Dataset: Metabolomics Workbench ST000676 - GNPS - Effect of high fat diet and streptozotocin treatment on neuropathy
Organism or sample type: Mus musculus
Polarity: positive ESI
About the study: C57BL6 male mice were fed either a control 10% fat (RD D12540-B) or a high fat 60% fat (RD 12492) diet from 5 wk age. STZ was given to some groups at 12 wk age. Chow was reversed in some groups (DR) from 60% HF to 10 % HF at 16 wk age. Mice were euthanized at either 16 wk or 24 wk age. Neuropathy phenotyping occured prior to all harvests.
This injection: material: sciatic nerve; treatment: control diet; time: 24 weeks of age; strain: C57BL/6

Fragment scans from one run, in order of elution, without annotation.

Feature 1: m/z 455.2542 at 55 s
      m/z Abundance
  455.252      1.00
   59.062      0.37
  453.722      0.01

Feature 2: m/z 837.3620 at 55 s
      m/z Abundance
  453.165      1.00
  423.157      0.63
  837.370      0.48
  495.217      0.08
  437.195      0.07
  422.209      0.07
  438.195      0.07
  421.205      0.04
  439.199      0.04
  652.534      0.02

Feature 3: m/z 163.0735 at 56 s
      m/z Abundance
  163.075      1.00
  105.034      0.87
   77.040      0.62
   51.027      0.06
  102.970      0.02
  115.055      0.02

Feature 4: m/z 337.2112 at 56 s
      m/z Abundance
  337.216      1.00
   59.062      0.58
  279.096      0.11
  133.064      0.05
  187.113      0.05
  319.270      0.03
  277.164      0.03
  159.116      0.02
  119.084      0.02
  157.095      0.02
  201.040      0.02
  277.150      0.02
  319.161      0.01

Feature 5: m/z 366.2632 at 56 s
      m/z Abundance
   88.113      1.00
  366.265      0.26
  279.096      0.05
  349.297      0.03
   88.075      0.03

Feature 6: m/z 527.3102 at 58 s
      m/z Abundance
  527.311      1.00
  471.127      0.24
  454.177      0.14
   71.061      0.11
   59.062      0.05
  407.152      0.05
  467.199      0.04
  467.172      0.04
  453.158      0.03
  471.153      0.03
  129.100      0.03
  525.645      0.03
  453.184      0.02
  113.072      0.02
  510.279      0.02
  398.104      0.02
  338.263      0.02
  490.981      0.02

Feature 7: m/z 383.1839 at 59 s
      m/z Abundance
  301.143      1.00
  383.188      0.27
  366.298      0.20
  119.086      0.12
  133.063      0.11
  365.309      0.10
  159.115      0.09
  231.102      0.09
  133.080      0.07
  187.131      0.06
  239.152      0.05
   81.076      0.05
  249.113      0.04
   71.060      0.04
  240.154      0.03
  233.110      0.03
  337.171      0.03
  366.376      0.03

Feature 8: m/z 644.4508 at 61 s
      m/z Abundance
  230.247      1.00
  644.460      0.80
  366.146      0.11
  365.133      0.10
  459.289      0.03
  177.107      0.03

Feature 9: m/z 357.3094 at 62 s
      m/z Abundance
  357.310      1.00
   59.062      0.75
  340.181      0.23
  283.107      0.19
  284.113      0.17
  340.165      0.13
  340.364      0.13
  256.965      0.10
  129.076      0.08
  322.237      0.07
  340.259      0.07
  316.009      0.06
  256.975      0.06
  227.050      0.05
  119.088      0.05
  227.204      0.04
  196.098      0.04
  340.298      0.04

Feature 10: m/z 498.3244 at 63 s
      m/z Abundance
  498.319      1.00
  372.973      0.28
  283.174      0.24
  102.128      0.23
  186.222      0.21
  481.375      0.16
  425.121      0.15
  481.173      0.14
  265.157      0.09
  481.387      0.08
  481.203      0.07
  230.243      0.06
  399.239      0.05
  309.285      0.05
  291.193      0.04
  481.357      0.04
  100.115      0.04
  385.012      0.04

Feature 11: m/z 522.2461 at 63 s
      m/z Abundance
  505.225      1.00
  522.252      0.52
  449.153      0.19
  105.069      0.19
  385.169      0.10
  265.107      0.09
  393.094      0.07
  337.282      0.05
  119.047      0.04
  505.274      0.04
  437.178      0.04
  245.077      0.03
  129.053      0.02
  399.156      0.02

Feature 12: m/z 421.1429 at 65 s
      m/z Abundance
  421.142      1.00
  362.241      0.08
  257.004      0.08
  404.189      0.07
  287.153      0.07
  348.118      0.06
  404.151      0.06
  362.224      0.05
  262.979      0.03
  361.229      0.03
  386.346      0.02
  386.362      0.02
  301.142      0.02
  256.968      0.02
   59.064      0.02
  404.169      0.01
  361.150      0.01

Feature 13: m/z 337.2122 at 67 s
      m/z Abundance
  337.212      1.00
   59.062      0.58
  133.063      0.08
  187.111      0.07
  159.115      0.05
  279.089      0.03
  143.092      0.02
  279.100      0.02
   59.090      0.02
  119.086      0.02
  157.104      0.02
  214.951      0.02
  216.943      0.02
  159.083      0.01
  117.078      0.01

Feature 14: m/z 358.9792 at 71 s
      m/z Abundance
  358.980      1.00
  116.051      0.16
  342.095      0.12
  301.137      0.09
  211.960      0.08
   88.021      0.04
  257.968      0.04
  298.953      0.04
  173.131      0.03
  174.135      0.03
  239.967      0.02
  298.987      0.02
  256.967      0.02
  341.218      0.01
   59.992      0.01
  255.973      0.01
  133.996      0.01
  324.290      0.01

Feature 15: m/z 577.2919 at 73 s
      m/z Abundance
  577.293      1.00
  560.384      0.12
  419.188      0.07
   59.062      0.06
  388.280      0.03
  322.255      0.03
  133.083      0.02
  352.858      0.01
  517.167      0.01
  517.199      0.01
  281.143      0.01
  437.222      0.01
  165.091      0.01
  149.018      0.01
  134.087      0.01

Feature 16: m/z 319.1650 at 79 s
      m/z Abundance
  319.166      1.00
  154.932      0.04
  119.087      0.03
  214.957      0.02
  304.179      0.02
  300.929      0.02
  284.275      0.01
  252.216      0.01
  138.994      0.01
  240.995      0.01
  129.072      0.01
  123.118      0.01
  258.936      0.01
   59.064      0.01
   98.978      0.01

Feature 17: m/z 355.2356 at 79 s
      m/z Abundance
   59.062      1.00
  299.131      0.24
  149.022      0.15
  221.120      0.14
  119.085      0.13
  175.015      0.11
  338.263      0.06
  319.286      0.05
  295.194      0.05
  279.156      0.05
  152.067      0.05
  199.111      0.04
  190.903      0.04
  338.279      0.04
  337.270      0.04
   88.114      0.03
  189.124      0.03
  165.073      0.03

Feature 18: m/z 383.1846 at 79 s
      m/z Abundance
  301.140      1.00
  133.064      0.25
  249.112      0.23
  231.098      0.09
  322.987      0.05
  159.117      0.04
   81.070      0.04
  233.110      0.03
  131.085      0.03
   59.061      0.03
  157.103      0.03
  151.074      0.03
  201.095      0.03
  135.112      0.02
  104.992      0.02
  301.075      0.02

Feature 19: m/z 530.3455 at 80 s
      m/z Abundance
  389.267      1.00
  530.343      0.62
   88.112      0.21
  203.178      0.05
  269.227      0.04
  103.039      0.03
  330.282      0.02

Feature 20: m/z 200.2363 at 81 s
      m/z Abundance
   98.975      1.00
  200.236      0.31
  140.001      0.22
  159.030      0.14
  158.992      0.04
   54.986      0.04
   71.953      0.02

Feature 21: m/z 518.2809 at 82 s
      m/z Abundance
  518.278      1.00
   88.111      0.54
  459.238      0.09
  483.319      0.04
  501.318      0.03
  483.375      0.02
  459.259      0.02
  417.209      0.02
  415.194      0.01
  119.091      0.01
  119.083      0.01

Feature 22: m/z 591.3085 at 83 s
      m/z Abundance
  591.312      1.00
  574.402      0.26
  531.178      0.07
   59.063      0.06
  133.084      0.06
  292.237      0.06
  291.232      0.04
  574.233      0.03
  177.108      0.03
  247.199      0.02
  532.272      0.02
  448.265      0.02
  532.262      0.02
  335.261      0.02
  447.240      0.02
   89.062      0.01
  134.090      0.01
  121.069      0.01

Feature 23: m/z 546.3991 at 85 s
      m/z Abundance
  546.396      1.00
  529.375      0.22
  184.071      0.07
  529.261      0.05
  403.232      0.05
  291.230      0.04
  247.200      0.02
  133.084      0.02
  459.248      0.02
  335.260      0.02
  485.190      0.01
  485.216      0.01
  177.117      0.01
  339.289      0.01
   89.060      0.01
  165.089      0.01
  343.191      0.01
  208.000      0.01

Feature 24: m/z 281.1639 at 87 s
      m/z Abundance
  151.027      1.00
  150.025      0.76
  149.022      0.49
  281.165      0.28
  207.091      0.21
  206.087      0.07
  121.029      0.04
  122.030      0.04
  205.087      0.03
  123.032      0.03

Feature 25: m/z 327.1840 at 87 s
      m/z Abundance
  267.163      1.00
  327.184      0.27
   98.984      0.16
  174.992      0.11
  251.000      0.11
  215.021      0.07
  251.040      0.07
  268.168      0.05
  119.082      0.04
  295.219      0.04
  253.201      0.04
  168.058      0.04
  309.241      0.04
   59.063      0.04
  309.284      0.03
  285.175      0.03
  153.064      0.03
  152.058      0.03

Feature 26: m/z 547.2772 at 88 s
      m/z Abundance
  547.277      1.00
  530.378      0.19
  184.070      0.06
   59.062      0.06
  383.140      0.05
  119.084      0.05
  413.190      0.03
  133.083      0.03
  177.112      0.03
  247.205      0.02
  404.239      0.02
  460.235      0.02
  292.229      0.02
  404.255      0.02
  435.160      0.02
  487.115      0.02
  121.058      0.02
  185.076      0.02

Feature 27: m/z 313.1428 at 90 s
      m/z Abundance
  149.022      1.00
   91.055      0.84
  313.145      0.69
  205.084      0.33
  239.074      0.06
  296.230      0.06
  295.222      0.06
  170.082      0.06
   65.040      0.06
  212.095      0.05
  229.157      0.05
  295.205      0.04
  253.192      0.04
   59.062      0.04
  271.940      0.03
  181.084      0.03
  281.198      0.03
  230.143      0.03

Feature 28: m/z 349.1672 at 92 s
      m/z Abundance
  349.168      1.00
  267.163      0.46
  308.186      0.10
  285.167      0.07
  314.922      0.07
  296.911      0.05
  265.165      0.05
  331.954      0.04
  314.274      0.04
  149.027      0.02
  331.173      0.02
  289.179      0.02
  289.155      0.02
   59.062      0.02
  289.144      0.02
  332.296      0.01
  314.174      0.01
  267.188      0.01

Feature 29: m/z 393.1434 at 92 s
      m/z Abundance
  393.149      1.00
  333.185      0.24
  150.023      0.12
  149.018      0.06
  280.151      0.05
  259.121      0.05
   59.066      0.04
  151.019      0.03
  149.117      0.03
  128.956      0.03
   71.087      0.03
  251.182      0.02
   88.113      0.02
  151.028      0.02
  149.027      0.02
  169.039      0.01

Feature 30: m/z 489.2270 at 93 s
      m/z Abundance
  489.231      1.00
  416.223      0.17
  105.066      0.12
  472.264      0.09
  119.085      0.08
  341.129      0.07
   59.062      0.07
  249.106      0.05
  383.158      0.05
  472.287      0.04
  281.137      0.03
  119.049      0.03
  301.146      0.03
  431.164      0.03
  429.279      0.03
  415.212      0.03
  120.085      0.02
  454.374      0.02
